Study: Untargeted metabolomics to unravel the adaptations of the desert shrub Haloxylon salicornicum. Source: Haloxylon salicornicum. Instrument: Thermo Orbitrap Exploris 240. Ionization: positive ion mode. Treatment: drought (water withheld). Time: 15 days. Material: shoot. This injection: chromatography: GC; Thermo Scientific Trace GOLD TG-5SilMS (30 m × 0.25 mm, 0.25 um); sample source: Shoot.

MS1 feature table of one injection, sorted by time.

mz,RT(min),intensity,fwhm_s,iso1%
79.042,6.03,1.1e7,5,-
59.031,6.06,1.3e7,1,-
77.022,6.07,4.9e7,1,-
91.010,6.08,1.3e7,1,-
61.011,6.08,3.0e7,1,-
72.039,6.08,1.0e7,1,-
59.031,6.08,5.1e7,1,-
74.042,6.08,9.4e6,1,-
89.042,6.08,4.1e7,1,-
79.001,6.09,1.6e7,1,-
61.011,6.09,6.1e7,1,-
74.042,6.09,1.3e7,0,-
72.039,6.09,1.6e7,1,-
79.001,6.09,2.0e7,0,-
78.021,6.09,9.6e6,1,-
79.001,6.10,2.3e7,2,-
89.042,6.10,6.8e7,1,4
46.995,6.10,5.2e7,1,-
74.042,6.10,1.8e7,2,-
131.034,6.10,1.2e7,3,-
259.096,6.10,7.2e7,3,-
119.076,6.10,1.1e7,3,-
92.061,6.10,1.2e7,3,-
92.057,6.10,1.7e7,3,-
151.041,6.10,2.7e7,3,-
150.044,6.10,2.0e7,3,-
93.054,6.10,1.2e7,3,-
131.064,6.10,2.0e7,3,-
44.979,6.10,1.6e7,3,-
113.053,6.10,1.0e7,3,-
48.991,6.11,1.8e7,3,-
162.076,6.11,9.9e6,3,-
92.053,6.11,9.7e6,3,-
43.000,6.11,3.2e7,3,-
124.059,6.11,9.6e6,3,-
61.011,6.12,7.3e7,1,2
75.044,6.12,7.1e7,1,-
89.042,6.12,6.6e7,1,-
74.004,6.12,2.8e7,2,-
166.049,6.12,2.0e7,3,-
46.975,6.12,1.4e7,3,-
259.055,6.12,1.3e7,3,21
78.021,6.12,1.1e7,2,-
260.092,6.12,3.1e7,3,-
120.084,6.12,2.8e7,3,-
235.129,6.12,2.2e7,3,15
167.055,6.12,1.8e7,3,-
215.082,6.12,1.7e7,3,-
138.055,6.12,1.6e7,3,-
81.015,6.12,1.6e7,3,-
58.023,6.12,1.5e7,3,-
146.082,6.12,1.5e7,3,-
185.035,6.12,9.6e6,3,-
153.020,6.12,2.5e7,3,-
165.029,6.12,2.5e7,3,-
192.067,6.12,2.0e7,3,-
107.052,6.12,1.8e7,3,-
95.032,6.12,2.0e7,3,-
72.039,6.12,1.9e7,2,-
62.990,6.12,1.5e7,3,-
76.026,6.12,1.4e7,3,-
93.037,6.12,1.2e7,3,-
148.060,6.12,1.2e7,2,-
59.031,6.13,4.2e7,1,-
79.042,6.15,1.2e7,2,-
79.042,6.15,1.1e7,0,-
102.073,6.16,1.5e7,2,4
129.037,6.16,2.5e7,1,4
143.052,6.16,2.0e7,1,5
171.084,6.17,3.3e7,1,8
79.042,6.17,1.2e7,7,-
72.039,6.26,1.3e7,0,-
45.016,6.26,5.0e7,0,-
75.026,6.26,5.3e7,0,-
59.031,6.26,3.1e7,1,-
72.039,6.27,3.6e7,0,-
59.031,6.27,3.6e7,0,-
43.000,6.27,5.5e7,0,-
72.039,6.28,5.0e7,1,-
117.019,6.28,1.7e7,9,-
55.000,6.28,1.5e7,2,-
148.065,6.28,6.0e7,9,-
59.031,6.28,5.3e7,1,-
175.060,6.28,4.1e7,9,-
59.031,6.29,5.4e7,1,-
43.000,6.29,6.9e7,1,-
72.039,6.29,3.9e7,0,-
190.084,6.29,1.5e7,4,-
72.039,6.30,3.4e7,0,-
44.979,6.30,4.0e7,3,-
74.972,6.31,1.8e7,3,-
58.995,6.31,1.7e7,3,-
75.044,6.31,5.5e7,1,-
59.031,6.31,5.7e7,0,-
72.039,6.32,4.0e7,1,-
59.031,6.32,5.9e7,1,-
46.995,6.33,5.3e7,3,-
72.039,6.33,4.3e7,1,-
149.032,6.33,1.9e7,5,-
75.044,6.33,6.2e7,1,-
72.039,6.33,4.0e7,0,-
44.979,6.34,4.6e7,2,-
149.183,6.34,1.1e7,1,-
103.003,6.34,1.2e7,9,-
74.972,6.35,2.1e7,3,-
149.029,6.35,1.7e7,9,-
168.054,6.35,2.0e7,9,-
169.052,6.35,1.5e7,9,-
72.039,6.36,4.3e7,1,-
59.031,6.36,6.8e7,1,-
88.951,6.36,1.9e7,9,-
115.003,6.36,1.0e7,9,-
75.044,6.36,6.5e7,2,-
149.061,6.37,5.9e7,9,-
153.021,6.37,1.2e7,8,-
148.912,6.37,1.0e7,0,-
47.013,6.37,1.4e7,6,-
44.979,6.38,5.2e7,2,-
62.990,6.38,1.3e7,9,-
75.044,6.38,6.7e7,1,-
74.050,6.38,6.1e7,9,-
55.000,6.38,2.1e7,5,-
70.023,6.38,1.3e7,9,-
72.039,6.38,4.1e7,1,-
74.972,6.38,2.5e7,3,-
46.995,6.39,6.6e7,4,-
46.015,6.39,1.9e7,6,-
75.044,6.39,6.3e7,1,-
55.000,6.39,1.9e7,1,-
152.023,6.39,1.6e7,8,-
133.014,6.39,6.2e7,9,-
121.014,6.39,1.5e7,9,-
58.995,6.39,2.2e7,6,-
118.998,6.39,2.0e7,9,-
131.034,6.40,6.5e7,9,-
58.023,6.40,3.3e7,9,-
44.979,6.40,5.6e7,2,-
44.008,6.40,2.2e7,8,-
46.995,6.40,7.0e7,1,-
74.972,6.40,2.6e7,1,-
169.035,6.40,2.3e7,8,-
55.000,6.40,2.1e7,1,-
72.039,6.41,4.4e7,0,-
77.022,6.41,1.0e7,2,-
79.042,6.43,9.5e6,1,-
59.031,6.44,3.8e7,1,-
72.039,6.44,9.7e6,0,-
59.031,6.44,5.3e7,0,-
89.042,6.44,1.9e7,1,-
69.974,6.44,1.1e7,0,-
62.990,6.44,1.0e7,0,-
43.000,6.44,1.3e7,1,-
69.974,6.45,1.2e7,0,-
72.039,6.45,1.6e7,0,-
46.995,6.45,3.7e7,1,-
69.974,6.45,1.7e7,0,-
86.042,6.45,1.2e7,1,-
46.995,6.46,4.3e7,0,-
89.042,6.46,3.9e7,1,-
69.974,6.46,2.1e7,0,-
58.023,6.46,2.5e7,2,6
75.044,6.46,2.5e7,1,-
162.077,6.46,1.4e7,2,-
69.974,6.46,2.8e7,1,-
71.990,6.46,1.5e7,1,-
135.029,6.46,5.3e7,2,-
46.995,6.46,5.3e7,1,-
74.046,6.46,3.9e7,2,5
131.034,6.46,3.7e7,2,-
43.000,6.46,2.9e7,2,-
205.095,6.46,2.8e7,2,14
162.089,6.46,1.5e7,2,-
74.042,6.46,1.0e7,2,-
151.024,6.47,6.8e7,2,-
61.011,6.47,6.5e7,2,1
220.082,6.47,3.9e7,2,15
146.082,6.47,2.9e7,2,-
44.979,6.47,2.3e7,2,-
100.021,6.47,2.2e7,2,4
117.019,6.47,1.2e7,2,-
164.055,6.47,1.1e7,2,15
132.029,6.47,1.1e7,2,-
190.071,6.47,3.4e7,2,12
72.039,6.47,2.7e7,1,9
235.105,6.47,2.6e7,2,16
148.065,6.47,2.2e7,1,11
62.990,6.47,2.2e7,1,-
160.024,6.47,1.8e7,2,-
118.998,6.47,1.2e7,2,-
77.005,6.47,1.1e7,2,-
76.026,6.47,1.0e7,2,-
89.042,6.47,4.4e7,1,-
91.057,6.47,3.1e7,2,-
133.014,6.47,2.3e7,2,-
86.042,6.47,1.8e7,1,-
104.053,6.47,1.3e7,2,-
93.037,6.47,1.0e7,2,-
72.039,6.47,2.6e7,1,9
107.052,6.47,1.2e7,2,-
61.011,6.48,1.9e7,1,-
